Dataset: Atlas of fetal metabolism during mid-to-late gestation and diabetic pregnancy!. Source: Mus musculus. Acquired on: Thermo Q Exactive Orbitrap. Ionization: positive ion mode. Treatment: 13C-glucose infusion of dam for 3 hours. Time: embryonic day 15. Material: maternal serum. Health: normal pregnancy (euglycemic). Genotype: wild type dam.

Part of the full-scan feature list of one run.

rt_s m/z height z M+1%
1462 257.221 3.9e3 - -
1462 117.091 3.7e3 - -
1462 874.782 3.7e3 - -
1462 125.096 3.2e3 - -
1462 319.165 3.1e3 - -
1466 258.278 4.7e3 - -
1466 212.111 3.7e3 - -
1470 137.025 4.3e3 - -
1470 137.096 4.0e3 - -
1470 140.070 3.9e3 - -
1470 150.120 3.7e3 - -
1470 208.162 3.4e3 - -
1473 194.154 4.9e3 - -
1477 536.163 4.1e3 - -
1477 148.096 3.5e3 - -
1480 452.392 3.4e3 - -
1488 240.135 3.5e3 - -
1491 526.429 4.1e3 - -
1491 324.143 3.7e3 - -
1491 143.070 3.6e3 - -
1494 424.361 4.3e3 - -
1494 201.148 3.9e3 - -
1498 237.185 4.0e3 - -
1498 444.893 3.7e3 - -
1498 122.096 3.6e3 - -
1498 257.266 3.3e3 - -
1502 230.247 4.4e4 1 14
1502 212.072 8.9e3 - -
1502 304.299 8.4e3 - -
1502 288.194 3.5e3 - -
1505 212.116 8.9e3 - -
1505 247.226 3.9e3 - -
1505 346.029 3.9e3 - -
1505 219.195 3.8e3 - -
1509 280.153 3.6e3 - -
1512 212.080 7.1e3 - -
1512 111.080 4.7e3 - -
1512 225.184 4.0e3 - -
1512 139.086 3.4e3 - -
1516 213.094 1.1e4 - -
1516 209.059 3.9e3 - -
1516 199.132 3.8e3 - -
1516 370.184 3.8e3 - -
1516 196.117 3.7e3 - -
1516 137.071 3.4e3 - -
1519 409.243 5.0e3 - -
1519 137.096 4.4e3 - -
1519 136.105 4.1e3 - -
1519 89.071 3.6e3 - -
1519 211.096 3.4e3 - -
1523 228.268 5.9e3 - -
1523 239.236 5.2e3 - -
1530 211.143 3.7e3 - -
1530 319.165 3.6e3 - -
1534 202.216 1.7e4 - -
1541 212.014 3.0e4 - -
1541 538.010 4.3e3 - -
1544 167.081 4.8e3 - -
1544 287.220 4.3e3 - -
1544 380.335 3.9e3 - -
1544 242.174 3.8e3 - -
1544 241.144 3.8e3 - -
1544 199.096 3.7e3 - -
1548 170.154 4.2e3 - -
1548 184.096 3.8e3 - -
1548 444.892 3.6e3 - -
1551 212.178 2.8e4 - -
1551 195.137 4.3e3 - -
1551 268.153 3.6e3 - -
1555 212.061 2.5e4 - -
1558 212.011 2.8e4 - -
1558 215.138 3.9e3 - -
1562 251.127 4.5e3 - -
1562 243.194 4.4e3 - -
1565 171.106 5.3e3 - -
1565 234.090 4.3e3 - -
1565 214.216 4.2e3 - -
1565 154.122 3.6e3 - -
1569 212.051 9.3e3 - -
1569 200.237 6.2e3 - -
1569 174.185 4.7e3 - -
1569 124.039 4.4e3 - -
1569 122.096 3.9e3 - -
1573 186.221 2.8e4 - -
1573 161.117 4.4e3 - -
1573 241.215 4.3e3 - -
1573 225.184 4.1e3 - -
1576 158.190 2.3e4 - -
1576 213.195 5.8e3 - -
1576 159.157 3.8e3 - -
1576 194.128 3.7e3 - -
1579 212.136 9.0e3 - -
1579 211.143 5.4e3 - -
1579 91.055 5.0e3 - -
1579 388.341 4.1e3 - -
1579 468.387 4.0e3 - -
1583 171.120 7.1e3 - -
1583 218.102 4.8e3 - -
1587 212.013 3.5e4 - -
1587 138.091 3.9e3 - -
1590 408.367 4.8e3 - -
1590 104.043 4.4e3 - -
1590 152.070 4.3e3 - -
1590 231.158 4.0e3 - -
1590 159.101 3.6e3 - -
1597 171.104 4.9e3 - -
1597 209.153 4.6e3 - -
1597 380.335 3.8e3 - -
1601 242.174 4.3e3 - -
1601 195.137 4.1e3 - -
1601 268.153 4.1e3 - -
1604 171.089 9.9e3 - -
1604 201.148 4.0e3 - -
1604 316.283 3.8e3 - -
1607 137.025 4.3e3 - -
1607 117.091 4.1e3 - -
1607 110.060 3.8e3 - -
1607 294.132 3.3e3 - -
1614 239.236 4.8e3 - -
1621 212.054 1.1e4 - -
1621 239.040 4.0e3 - -
1621 153.050 3.9e3 - -
1628 239.128 5.6e3 - -
1628 118.100 4.7e3 - -
1628 226.159 4.0e3 - -
1632 460.033 4.6e3 - -
1632 231.050 4.4e3 - -
1635 212.064 3.0e4 - -
1639 212.105 2.4e4 - -
1639 280.153 4.0e3 - -
1639 194.154 3.9e3 - -
1639 208.162 3.8e3 - -
1642 171.124 4.2e3 - -
1642 319.165 3.9e3 - -
1646 91.055 5.2e3 - -
1646 257.221 3.9e3 - -
1649 212.071 6.3e3 - -
1649 225.184 3.9e3 - -
1649 343.204 3.9e3 - -
1653 410.182 3.6e3 - -
1660 265.165 3.9e3 - -
1666 212.011 4.5e4 - -
1666 170.154 3.8e3 - -
